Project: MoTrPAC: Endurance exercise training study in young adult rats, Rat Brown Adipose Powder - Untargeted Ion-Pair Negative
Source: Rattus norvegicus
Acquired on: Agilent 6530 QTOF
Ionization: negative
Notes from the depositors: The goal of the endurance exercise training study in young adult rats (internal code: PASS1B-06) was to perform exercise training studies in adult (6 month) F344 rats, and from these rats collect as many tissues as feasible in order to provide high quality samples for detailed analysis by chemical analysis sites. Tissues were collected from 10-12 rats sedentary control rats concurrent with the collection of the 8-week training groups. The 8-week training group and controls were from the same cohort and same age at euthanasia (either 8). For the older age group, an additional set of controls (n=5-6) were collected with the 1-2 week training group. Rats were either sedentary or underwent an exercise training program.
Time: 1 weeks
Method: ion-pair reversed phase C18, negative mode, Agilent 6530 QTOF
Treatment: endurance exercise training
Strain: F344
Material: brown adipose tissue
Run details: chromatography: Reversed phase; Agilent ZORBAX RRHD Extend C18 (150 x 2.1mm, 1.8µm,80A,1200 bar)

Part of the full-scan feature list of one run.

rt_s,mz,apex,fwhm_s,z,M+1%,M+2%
460,516.957,4.5e3,14,1,28,-
460,115.921,4.2e3,32,-,-,-
460,522.968,4.0e3,13,1,36,-
460,400.983,3.6e3,16,-,-,-
460,425.974,3.5e3,14,-,-,-
460,507.977,2.8e3,13,-,-,-
460,306.049,2.7e3,5,-,-,-
460,215.922,2.7e3,13,-,-,-
460,334.980,2.6e3,15,-,-,-
460,117.929,2.5e3,15,-,-,-
460,628.992,2.4e3,11,-,-,-
460,572.991,2.0e3,21,-,-,-
460,460.190,1.9e3,11,-,-,-
461,480.986,7.1e3,12,-,-,-
461,374.993,6.4e3,16,-,-,-
461,347.012,4.8e3,11,-,-,-
461,223.020,3.6e3,15,-,-,-
461,598.958,3.2e3,15,-,-,-
461,545.014,2.8e3,17,-,-,-
461,299.159,2.8e3,14,-,-,-
461,429.015,2.4e3,16,-,-,-
461,446.968,2.0e3,7,-,-,-
462,340.996,9.6e3,13,1,13,-
462,143.992,6.3e3,17,-,-,-
462,469.029,4.8e3,13,-,-,-
462,454.174,4.3e3,13,1,40,-
462,440.964,3.9e3,13,-,-,-
462,99.926,3.2e3,15,-,-,-
462,540.973,2.7e3,6,-,-,-
462,119.948,2.7e3,14,-,-,-
462,511.018,2.6e3,16,-,-,-
462,258.992,2.5e3,13,-,-,-
462,382.988,2.5e3,12,-,-,-
462,185.044,2.5e3,11,-,-,-
462,457.149,2.1e3,13,-,-,-
462,662.987,2.1e3,14,-,-,-
462,443.947,2.0e3,11,-,-,-
462,483.967,2.0e3,9,-,-,-
463,305.024,8.5e3,15,-,-,-
463,387.026,8.1e3,13,-,-,-
463,100.934,4.3e3,17,-,-,-
463,416.981,3.9e3,13,-,-,-
463,482.991,3.4e3,7,-,-,-
463,464.988,3.3e3,8,-,-,-
463,131.945,3.0e3,17,-,-,-
463,489.022,2.9e3,8,-,-,-
463,103.041,2.5e3,19,-,-,-
463,511.226,2.4e3,6,-,-,-
463,546.989,2.3e3,26,-,-,-
463,261.029,2.2e3,12,-,-,-
463,409.997,2.1e3,7,-,-,-
463,476.964,2.1e3,9,-,-,-
463,475.122,2.0e3,13,-,-,-
463,472.146,2.0e3,15,-,-,-
464,407.018,4.3e3,8,-,-,-
464,390.144,3.9e3,15,-,-,-
464,176.989,3.2e3,16,-,-,-
464,390.003,2.7e3,14,-,-,-
464,188.018,2.5e3,11,-,-,-
464,501.958,2.3e3,14,-,-,-
464,218.007,2.1e3,15,-,-,-
464,418.093,2.1e3,5,-,-,-
464,571.026,2.0e3,4,-,-,-
465,358.948,4.6e3,16,-,-,-
465,363.006,2.9e3,6,-,-,-
465,364.963,2.2e3,17,-,-,-
466,276.942,4.6e3,19,-,-,-
466,343.999,2.9e3,9,-,-,-
466,301.981,2.6e3,24,-,-,-
466,343.969,2.1e3,15,-,-,-
467,282.958,3.6e3,17,-,-,-
467,200.955,3.2e3,8,-,-,-
467,250.994,2.2e3,9,-,-,-
468,96.970,5.7e3,10,-,-,-
468,253.969,4.9e3,6,-,-,-
468,360.971,4.2e3,5,-,-,-
468,326.982,2.0e3,15,-,-,-
468,348.963,2.0e3,5,-,-,-
469,338.989,2.8e3,5,-,-,-
470,168.991,4.3e3,8,-,-,-
471,84.952,7.4e3,4,-,-,-
472,515.009,6.9e3,6,-,-,-
472,429.988,5.3e3,8,-,-,-
472,583.058,3.5e3,7,-,-,-
472,599.985,2.4e3,6,-,-,-
473,422.955,9.5e3,7,-,-,-
473,405.032,8.1e3,7,1,21,-
473,427.014,6.2e3,7,1,16,-
473,839.042,5.3e3,6,1,24,-
473,486.967,3.8e3,7,-,-,-
473,78.960,3.3e3,12,-,-,-
473,861.026,3.2e3,5,-,-,-
473,481.015,2.9e3,7,-,-,-
473,302.002,2.8e3,7,-,-,-
473,505.978,2.7e3,7,-,-,-
473,449.057,2.7e3,4,-,-,-
473,685.014,2.5e3,5,-,-,-
473,767.023,2.4e3,6,-,-,-
473,789.002,2.2e3,6,-,-,-
473,1185.054,2.2e3,5,-,-,-
473,769.989,2.1e3,8,1,43,-
473,527.962,1.9e3,6,1,36,-
474,754.024,8.1e3,6,1,18,10
474,492.984,5.7e3,7,1,22,9
474,423.971,5.6e3,6,-,-,-
474,1015.063,5.3e3,5,1,43,14
474,386.025,4.7e3,8,-,-,-
474,503.000,4.3e3,7,1,25,-
474,1009.047,3.2e3,5,1,36,-
474,748.006,3.0e3,7,-,-,-
474,577.963,2.7e3,7,-,-,-
474,441.946,2.6e3,6,-,-,-
474,509.017,2.4e3,7,-,-,-
474,524.980,2.4e3,9,-,-,-
474,832.984,2.2e3,6,-,-,-
474,691.028,2.1e3,5,-,-,-
474,1031.026,2.0e3,4,-,-,-
474,442.988,2.0e3,7,-,-,-
476,983.995,4.5e3,12,-,-,-
481,832.009,3.7e3,4,-,-,-
481,516.998,3.5e3,6,-,-,-
483,460.022,3.9e3,4,-,-,-
483,364.056,3.2e3,4,-,-,-
483,1075.163,2.8e3,6,-,-,-
484,532.007,2.4e3,11,-,-,-
486,766.159,2.4e3,5,1,39,-
487,299.006,3.5e3,29,1,18,-
489,234.976,3.2e3,19,-,-,-
490,381.009,3.9e3,27,-,-,-
490,214.181,3.8e3,25,-,-,-
492,301.981,2.3e3,23,-,-,-
493,222.952,2.8e3,27,-,-,-
494,161.914,4.9e3,26,-,-,-
494,143.992,3.1e3,27,-,-,-
496,217.003,7.3e3,28,-,-,-
498,219.978,4.6e3,28,-,-,-
499,243.899,2.2e3,17,-,-,-
500,134.047,2.9e3,5,-,-,-
500,116.929,2.4e3,14,-,-,-
500,356.104,2.2e3,6,-,-,-
501,434.072,4.7e3,6,-,-,-
501,141.017,2.8e3,28,-,-,-
503,225.926,4.4e3,21,-,-,-
503,383.984,2.1e3,26,-,-,-
505,358.198,1.9e3,14,-,-,-
506,401.899,2.2e3,14,-,-,-
507,335.065,6.0e3,5,-,-,-
507,326.193,2.1e3,13,-,-,-
510,801.080,4.6e3,11,1,25,-
510,682.127,3.2e3,4,-,-,-
510,1170.124,2.6e3,9,-,-,-
510,680.113,2.0e3,8,-,-,-
511,504.045,7.4e3,10,-,-,-
511,513.036,7.3e3,11,-,-,-
511,509.995,4.7e3,13,-,-,-
511,1100.117,4.1e3,8,1,39,25
511,1081.139,3.6e3,7,1,35,-
511,360.073,3.6e3,6,-,-,-
511,737.083,3.5e3,8,1,43,-
511,464.972,3.1e3,10,-,-,-
511,1054.198,2.7e3,5,-,-,-
511,463.992,2.7e3,8,-,-,-
511,453.016,2.3e3,11,-,-,-
512,1055.200,9.8e3,5,1,42,20
512,368.038,7.1e3,8,1,18,-
512,791.088,6.5e3,8,1,29,-
512,510.061,6.3e3,10,1,28,-
512,78.960,5.9e3,7,-,-,-
512,1096.100,4.9e3,6,1,44,50
512,709.125,4.9e3,7,-,-,-
512,707.136,4.8e3,6,-,-,-
512,1062.663,4.8e3,6,1,24,-
512,1070.149,3.6e3,6,1,38,-
512,1160.139,3.3e3,8,1,40,-
512,526.028,3.3e3,9,-,-,-
512,1073.157,3.2e3,7,2,87,-
512,316.074,3.0e3,6,-,-,-
512,1059.158,2.8e3,5,2,90,-
512,672.126,2.7e3,4,-,-,-
512,274.023,2.6e3,7,-,-,-
512,1182.121,2.4e3,7,1,49,-
512,96.970,2.3e3,11,-,-,-
512,899.622,2.3e3,6,2,75,-
512,896.617,2.2e3,4,2,68,-
512,1081.638,2.0e3,5,-,-,-
512,134.048,2.0e3,4,-,-,-
513,587.148,9.7e3,5,1,32,-
513,794.059,8.2e3,9,1,35,12
513,793.045,7.6e3,6,-,-,-
513,300.107,6.6e3,7,-,-,-
513,813.075,5.3e3,9,1,32,-
513,461.996,4.8e3,9,-,-,-
513,1163.102,4.6e3,8,1,42,23
513,443.986,4.5e3,7,-,-,-
513,507.020,4.2e3,9,-,-,-
513,459.196,3.3e3,4,-,-,-
513,1140.107,3.3e3,6,1,61,37
513,211.001,2.9e3,12,-,-,-
513,1077.182,2.8e3,7,-,-,-
513,1162.090,2.6e3,8,-,-,-
513,885.625,2.1e3,6,2,79,-
513,888.631,2.1e3,6,2,84,-
513,666.109,2.0e3,5,-,-,-
514,450.041,4.6e3,11,1,21,-
514,325.107,4.1e3,6,-,-,-
514,815.027,3.6e3,9,-,-,-
514,731.077,3.4e3,8,1,31,-
514,816.044,3.3e3,9,1,35,-
514,535.019,2.6e3,10,-,-,-
514,132.924,2.6e3,22,-,-,-
514,606.086,2.4e3,11,1,29,-
514,1185.084,2.3e3,7,1,55,-
514,835.057,2.1e3,9,1,54,-
515,1169.122,5.1e3,9,-,-,-
515,885.057,4.9e3,11,1,33,-
515,529.004,2.7e3,12,-,-,-
515,530.960,2.3e3,11,-,-,-
516,516.011,9.2e3,15,-,-,-
516,1011.309,3.3e3,14,-,-,-
516,438.126,3.3e3,5,-,-,-
516,879.040,2.8e3,10,-,-,-
516,532.045,2.5e3,10,1,23,-
517,600.989,3.4e3,16,-,-,-
517,115.921,2.0e3,43,-,-,-
518,656.176,3.0e3,6,-,-,-
518,411.042,2.0e3,5,-,-,-
519,161.914,5.1e3,25,-,-,-
519,394.091,3.7e3,6,-,-,-
519,546.064,3.1e3,5,-,-,-
520,130.944,4.5e3,38,-,-,-
520,594.973,2.1e3,16,-,-,-
521,685.966,2.4e3,15,-,-,-
525,869.213,6.4e3,6,1,42,18
525,983.994,4.7e3,68,1,29,-
532,280.159,3.0e3,20,1,20,-
532,222.952,2.5e3,22,-,-,-
532,381.008,2.3e3,24,-,-,-
532,390.133,2.1e3,5,-,-,-
533,124.984,2.9e3,32,-,-,-
533,141.017,2.8e3,28,-,-,-
533,301.981,2.0e3,25,-,-,-
534,225.926,5.1e3,22,-,-,-
535,219.978,3.7e3,23,-,-,-
536,143.991,3.0e3,26,-,-,-
536,401.899,2.5e3,11,-,-,-
536,231.943,2.0e3,21,-,-,-
537,59.014,3.7e3,15,-,-,-
538,486.876,2.1e3,18,-,-,-
539,328.045,8.2e3,5,1,12,-
540,582.192,2.7e3,5,1,37,-
540,962.185,2.4e3,4,-,-,-
541,940.197,4.2e3,5,1,48,19
541,657.108,2.8e3,7,-,-,-
541,416.143,2.0e3,4,-,-,-
542,740.084,3.4e3,8,1,41,-
543,844.359,2.8e3,7,1,50,32
544,667.065,6.5e3,8,1,29,45
544,731.101,2.8e3,9,1,33,-
544,734.067,2.6e3,8,-,-,-
544,306.075,2.3e3,6,-,-,-
545,656.111,5.4e3,8,-,-,-
545,980.188,4.0e3,7,-,-,-
546,1007.238,9.2e3,3,1,37,-
546,1166.274,4.6e3,3,-,-,-
546,773.197,4.1e3,5,1,35,20
546,576.105,3.6e3,4,-,-,-
546,671.076,3.4e3,8,-,-,-
546,677.090,3.0e3,8,-,-,-
546,733.054,2.5e3,7,-,-,-
546,261.073,2.2e3,4,-,-,-
546,961.194,2.1e3,7,-,-,-
548,938.681,5.1e3,3,-,-,-
548,939.178,2.7e3,4,-,-,-
548,485.103,2.0e3,6,-,-,-
549,1043.695,6.4e3,4,2,86,-
549,1149.715,5.5e3,4,-,-,-
550,1134.136,2.3e3,10,-,-,-
551,939.652,7.7e3,8,2,60,-
551,1057.183,6.2e3,13,-,-,-
551,1045.669,5.9e3,7,1,23,-
551,308.005,4.8e3,10,-,-,-
551,387.972,4.0e3,10,-,-,-
551,883.119,3.9e3,8,2,57,-
551,59.485,3.5e3,5,-,-,-
551,158.926,3.1e3,10,-,-,-
551,1189.198,3.1e3,7,-,-,-
551,117.335,3.1e3,7,-,-,-
551,200.948,2.7e3,10,-,-,-
551,77.087,2.7e3,6,-,-,-
551,54.110,2.7e3,8,-,-,-
551,68.068,2.4e3,5,-,-,-
551,54.060,2.4e3,7,-,-,-
551,67.984,2.2e3,5,-,-,-
551,54.160,2.2e3,8,-,-,-
551,68.150,2.2e3,6,-,-,-
551,68.025,2.2e3,6,-,-,-
551,59.641,2.0e3,7,-,-,-
551,86.421,2.0e3,6,-,-,-
551,86.467,2.0e3,5,-,-,-
552,923.102,9.2e3,10,1,23,12
552,1185.241,6.6e3,9,1,33,-
552,1151.187,6.4e3,8,1,25,-
552,309.954,5.6e3,13,-,-,-
552,483.020,5.3e3,8,-,-,-
552,77.040,5.1e3,6,-,-,-
552,974.206,4.3e3,9,1,36,-
552,988.638,4.1e3,7,-,-,-
552,271.985,3.7e3,8,-,-,-
552,51.543,3.5e3,6,-,-,-
552,1188.861,3.5e3,5,-,-,-
552,59.564,3.2e3,7,-,-,-
552,730.077,3.1e3,11,-,-,-
552,59.524,3.0e3,6,-,-,-
552,51.505,3.0e3,6,-,-,-
552,51.469,2.8e3,6,-,-,-
552,59.601,2.6e3,7,-,-,-
552,1094.152,2.3e3,7,-,-,-
552,77.124,2.3e3,6,-,-,-
552,51.432,2.1e3,5,-,-,-
552,56.233,2.1e3,3,-,-,-
553,1150.688,9.8e3,8,1,29,-
553,519.041,6.3e3,10,1,14,-
553,341.085,4.5e3,5,-,-,-
553,694.056,2.8e3,9,-,-,-
553,304.062,2.6e3,9,-,-,-
553,989.137,2.4e3,7,-,-,-
553,96.286,2.1e3,6,-,-,-
554,536.070,5.9e3,7,1,22,-
554,120.981,5.9e3,10,-,-,-
554,369.961,2.2e3,7,-,-,-
554,1132.181,2.1e3,9,-,-,-
555,629.135,4.7e3,6,1,27,-
555,1162.185,2.8e3,10,-,-,-
555,564.065,2.7e3,5,-,-,-
555,1131.846,2.4e3,7,-,-,-
556,854.128,7.1e3,7,1,27,-
556,399.047,4.3e3,6,-,-,-
556,854.629,3.6e3,7,2,54,-
556,1178.663,2.4e3,12,-,-,-
556,1073.148,2.2e3,11,2,65,-
556,212.033,2.2e3,9,-,-,-
557,1092.119,7.4e3,6,1,32,-
557,1181.672,7.0e3,4,1,28,-
557,311.977,6.9e3,7,-,-,-
557,970.636,5.3e3,6,2,88,-
557,1182.177,4.7e3,5,-,-,-
557,1076.656,3.7e3,5,-,-,-
557,1058.153,3.4e3,5,-,-,-
557,1192.663,3.1e3,4,-,-,-
557,1087.144,2.8e3,4,2,80,-
557,198.919,2.4e3,8,-,-,-
558,881.086,6.7e3,6,1,28,-
558,523.013,5.4e3,6,-,-,-
558,163.937,5.1e3,6,-,-,-
558,670.050,4.3e3,8,1,21,-
558,1114.105,3.8e3,5,-,-,-
558,903.066,3.7e3,6,1,26,-
558,768.128,3.2e3,15,-,-,-
558,232.011,2.6e3,6,-,-,-
558,404.150,2.1e3,5,-,-,-
558,981.626,2.1e3,5,2,73,-
558,459.013,1.9e3,9,-,-,-
559,676.064,9.7e3,6,1,22,-
559,1120.117,5.4e3,5,1,33,-
559,528.024,4.7e3,5,-,-,-
559,909.080,4.0e3,6,1,27,-
559,295.006,3.7e3,8,-,-,-
559,181.948,3.5e3,6,-,-,-
559,761.041,2.3e3,5,-,-,-
559,506.043,2.1e3,7,-,-,-
559,322.046,2.1e3,4,-,-,-
559,1142.098,2.1e3,3,-,-,-
559,522.008,2.0e3,6,-,-,-
560,1026.142,4.8e3,5,1,33,-
560,635.120,3.2e3,5,-,-,-
560,847.160,2.1e3,4,-,-,-
561,815.106,9.2e3,5,1,29,-
561,1048.123,5.1e3,4,1,47,-
561,837.088,5.0e3,5,1,28,-
561,1198.156,4.4e3,4,-,-,-
561,698.118,4.2e3,5,1,27,-
561,626.052,2.6e3,5,-,-,-
561,859.071,2.0e3,4,-,-,-
562,987.120,7.5e3,4,1,28,-
562,622.070,7.2e3,6,1,19,-
562,1009.101,7.0e3,5,1,27,13
562,643.117,6.8e3,6,1,26,20
562,820.048,4.0e3,7,-,-,-
562,1031.084,3.1e3,6,-,-,-
562,1170.124,2.5e3,4,-,-,-
562,217.992,2.3e3,6,-,-,-
562,776.084,2.0e3,5,1,30,-
563,1050.127,9.8e3,8,1,32,-
563,1131.102,7.7e3,4,1,41,17
563,1028.146,7.4e3,7,1,39,14
563,289.018,4.4e3,6,-,-,-
563,1153.085,3.0e3,5,1,31,-
564,817.111,5.3e3,7,1,38,-
564,1072.109,4.6e3,9,1,34,-
564,672.008,2.4e3,8,1,33,-
